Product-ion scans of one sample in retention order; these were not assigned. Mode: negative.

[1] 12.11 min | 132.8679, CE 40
Peak m/z = 51.9157,78.9585,92.0815,96.9695,132.8680
Rel. Int. = 1,1,1,1,100

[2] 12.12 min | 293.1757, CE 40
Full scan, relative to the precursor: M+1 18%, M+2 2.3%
Peak m/z = 71.0133,148.0534,164.0840,177.0922,192.1153,205.1232,218.0956,220.1468,221.1551,222.1581,236.1053,293.1766
Rel. Int. = 5,2,2,7,10,11,2,61,100,1,40,6

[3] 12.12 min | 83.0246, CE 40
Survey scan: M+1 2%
Peak m/z = 66.9587,68.0011,83.0247
Rel. Int. = 2,1,100

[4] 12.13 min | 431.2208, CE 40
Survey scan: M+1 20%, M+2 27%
Peak m/z = 84.0834,97.2290,106.2769,242.3766,395.2466
Rel. Int. = 79,73,92,99,100

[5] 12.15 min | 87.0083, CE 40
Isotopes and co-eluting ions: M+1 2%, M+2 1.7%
Peak m/z = 55.4388,78.5036,87.0083
Rel. Int. = 8,8,100

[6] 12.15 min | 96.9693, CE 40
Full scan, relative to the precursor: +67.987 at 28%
Peak m/z = 78.9585,96.9692
Rel. Int. = 100,17

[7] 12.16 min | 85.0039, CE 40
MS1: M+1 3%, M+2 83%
Peak m/z = 57.9927,85.0039
Rel. Int. = 3,100

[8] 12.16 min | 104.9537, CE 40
Peak m/z = 55.9875,76.9584,78.8355,92.3843
Rel. Int. = 74,100,69,78

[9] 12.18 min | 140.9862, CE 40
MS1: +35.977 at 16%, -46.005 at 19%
Peak m/z = 57.0338,82.9537,92.0818,110.8956
Rel. Int. = 71,100,78,94

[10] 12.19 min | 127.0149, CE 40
Peak m/z = 82.9458,127.0155
Rel. Int. = 100,88

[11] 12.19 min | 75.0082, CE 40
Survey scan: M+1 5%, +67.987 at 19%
Peak m/z = 72.9925,75.0083
Rel. Int. = 4,100

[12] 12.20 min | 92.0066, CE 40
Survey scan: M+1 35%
Peak m/z = 50.1419,65.0139,75.2353,77.6646,77.8057,78.4772
Rel. Int. = 2,100,2,1,1,1

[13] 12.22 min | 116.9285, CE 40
Peak m/z = 92.0824,99.9258,100.9261,116.9286
Rel. Int. = 1,37,1,100

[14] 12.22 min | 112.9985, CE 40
Peak m/z = 68.9952,84.9904
Rel. Int. = 100,2

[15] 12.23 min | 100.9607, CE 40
Peak m/z = 87.8980,100.9608
Rel. Int. = 1,100

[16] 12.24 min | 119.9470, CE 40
Peak m/z = 61.9877
Rel. Int. = 100

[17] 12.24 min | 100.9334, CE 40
Peak m/z = 72.0327,92.0844,100.9334
Rel. Int. = 3,5,100

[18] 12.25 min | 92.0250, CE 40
Peak m/z = 65.0139,81.9078,92.0252
Rel. Int. = 100,1,52

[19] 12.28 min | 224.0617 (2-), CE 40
Peak m/z = 50.8308,59.3873,69.0529,92.0831,96.9597,177.5574,222.0045,224.0614,291.2740,351.1656
Rel. Int. = 9,9,10,44,100,9,9,20,10,11

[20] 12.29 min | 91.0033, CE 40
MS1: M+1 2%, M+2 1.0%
Peak m/z = 50.8507,54.5988,61.8948,83.6068
Rel. Int. = 100,96,85,93

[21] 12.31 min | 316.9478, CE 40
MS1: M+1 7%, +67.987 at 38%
Peak m/z = 70.0853,92.0823,112.9275,112.9860,122.0115
Rel. Int. = 9,100,10,61,10

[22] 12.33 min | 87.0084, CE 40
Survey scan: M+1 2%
Peak m/z = 51.7322,53.0716,55.1698,61.8092,62.9641,74.2254,87.0083
Rel. Int. = 9,9,8,9,9,9,100

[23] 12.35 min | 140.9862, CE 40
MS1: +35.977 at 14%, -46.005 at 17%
Peak m/z = 82.9540,83.0243,88.8733,105.9705,110.8956,129.8571
Rel. Int. = 100,73,60,53,84,62

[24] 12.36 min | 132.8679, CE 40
Peak m/z = 70.5570,103.3554,123.8162,132.8680
Rel. Int. = 1,1,1,100

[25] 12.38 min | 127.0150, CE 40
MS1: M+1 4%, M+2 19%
Peak m/z = 59.3942,63.4898,70.4142,82.9455,92.3862,127.0155
Rel. Int. = 51,47,52,87,47,100

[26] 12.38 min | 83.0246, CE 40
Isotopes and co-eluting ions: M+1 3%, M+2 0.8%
Peak m/z = 66.9588,68.0008,83.0247
Rel. Int. = 2,1,100

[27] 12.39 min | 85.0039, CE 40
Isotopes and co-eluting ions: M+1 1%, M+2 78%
Peak m/z = 57.9925,60.0446,85.0039
Rel. Int. = 3,1,100

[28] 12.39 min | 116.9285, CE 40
Peak m/z = 92.0822,99.9258,100.9256,116.9286
Rel. Int. = 1,38,1,100

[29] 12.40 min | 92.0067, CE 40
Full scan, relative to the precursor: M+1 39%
Peak m/z = 51.9505,65.0139
Rel. Int. = 1,100

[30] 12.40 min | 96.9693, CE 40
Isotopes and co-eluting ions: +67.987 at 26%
Peak m/z = 78.9585,96.9694
Rel. Int. = 100,17

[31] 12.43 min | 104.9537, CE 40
Peak m/z = 51.5948,58.9229,65.7127,76.9586
Rel. Int. = 83,80,91,100

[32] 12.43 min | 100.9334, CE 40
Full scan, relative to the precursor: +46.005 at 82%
Peak m/z = 55.9493,92.0819,100.9334
Rel. Int. = 1,2,100

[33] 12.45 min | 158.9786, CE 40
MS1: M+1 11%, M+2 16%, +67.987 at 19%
Peak m/z = 92.0816,92.0872,102.9883,116.9286,125.0044,130.9837
Rel. Int. = 16,16,100,20,9,87

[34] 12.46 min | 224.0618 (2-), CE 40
Peak m/z = 54.6347,60.5697,64.8511,69.1090,92.0864,96.9598,133.1326,177.9031,224.0630,400.6557
Rel. Int. = 6,8,6,5,22,100,5,15,8,7

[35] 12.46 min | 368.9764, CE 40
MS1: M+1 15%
Peak m/z = 73.9718,88.0339,92.0819,92.0882,118.9929,164.9290,168.9881,210.7766,368.9745
Rel. Int. = 15,15,100,39,31,19,27,18,23

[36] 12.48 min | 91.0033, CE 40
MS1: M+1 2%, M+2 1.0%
Peak m/z = 51.1714,52.5992,65.0140
Rel. Int. = 70,76,100

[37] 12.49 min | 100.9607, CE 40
Peak m/z = 61.9877,100.9608
Rel. Int. = 1,100

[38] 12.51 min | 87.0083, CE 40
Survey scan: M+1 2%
Peak m/z = 50.7807,58.3415,64.5809,68.2121,69.2656,75.3734,78.3544,87.0085
Rel. Int. = 8,10,10,10,10,10,10,100

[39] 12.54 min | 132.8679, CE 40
Peak m/z = 92.0841,121.0520,132.8680
Rel. Int. = 5,1,100

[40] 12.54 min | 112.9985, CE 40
Peak m/z = 68.9952
Rel. Int. = 100

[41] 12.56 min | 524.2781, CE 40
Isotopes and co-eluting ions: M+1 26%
Peak m/z = 92.0824,293.6907,327.2349,388.1397,391.3467
Rel. Int. = 100,31,36,28,35

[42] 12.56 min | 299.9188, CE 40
Peak m/z = 69.9642,92.0853,99.9258,117.9163,125.1280,237.1996
Rel. Int. = 89,89,100,63,63,71

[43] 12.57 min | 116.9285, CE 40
Peak m/z = 99.9258,100.9259,116.9286
Rel. Int. = 35,1,100

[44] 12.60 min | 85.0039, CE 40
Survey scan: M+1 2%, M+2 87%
Peak m/z = 52.5557,57.9927,69.7002,71.6020,85.0039
Rel. Int. = 2,8,2,2,100

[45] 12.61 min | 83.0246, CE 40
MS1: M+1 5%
Peak m/z = 66.9585,68.0010,83.0247
Rel. Int. = 1,2,100

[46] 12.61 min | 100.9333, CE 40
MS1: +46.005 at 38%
Peak m/z = 99.9258,100.0037,100.9334,100.9608
Rel. Int. = 69,3,100,88

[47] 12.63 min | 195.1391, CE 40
Peak m/z = 64.0885,86.8697,91.9211,92.0807,92.0867,92.9286,104.9289,105.0173,106.0405,132.9355,135.0091,148.9189,150.9802,176.8955,177.9030,181.0016,195.1400
Rel. Int. = 3,3,18,14,18,100,35,4,4,14,5,9,4,31,9,22,19

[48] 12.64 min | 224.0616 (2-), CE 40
Peak m/z = 57.6801,66.8689,70.9707,89.4355,92.0849,96.9597,130.7522,146.8138,177.9032,179.9187,201.2549,221.2320,224.0625,272.0642,282.6625,398.7904
Rel. Int. = 6,7,6,6,26,100,6,7,27,12,8,7,25,7,6,7

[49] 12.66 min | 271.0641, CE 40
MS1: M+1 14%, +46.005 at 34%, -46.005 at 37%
Peak m/z = 62.9624,71.0280,99.9253,100.9335,115.9212
Rel. Int. = 39,37,55,100,55

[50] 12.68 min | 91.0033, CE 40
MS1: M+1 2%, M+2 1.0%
Peak m/z = 55.6754,62.4249,63.1253,65.0137,73.7490,78.0504
Rel. Int. = 53,58,53,100,53,51

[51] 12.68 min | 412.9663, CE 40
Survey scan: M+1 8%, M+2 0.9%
Peak m/z = 118.9925,130.0181,162.1721,168.9897,200.9596,218.9863,363.4460,368.9754
Rel. Int. = 12,10,9,100,9,8,10,32

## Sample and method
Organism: Canis lupus familiaris
Mass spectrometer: Thermo Q Exactive Orbitrap
Material: serum
Sample: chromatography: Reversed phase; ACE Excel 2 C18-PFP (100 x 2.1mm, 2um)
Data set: Canine Diabetes - Preliminary Evaluation of Testing Methods
Accession: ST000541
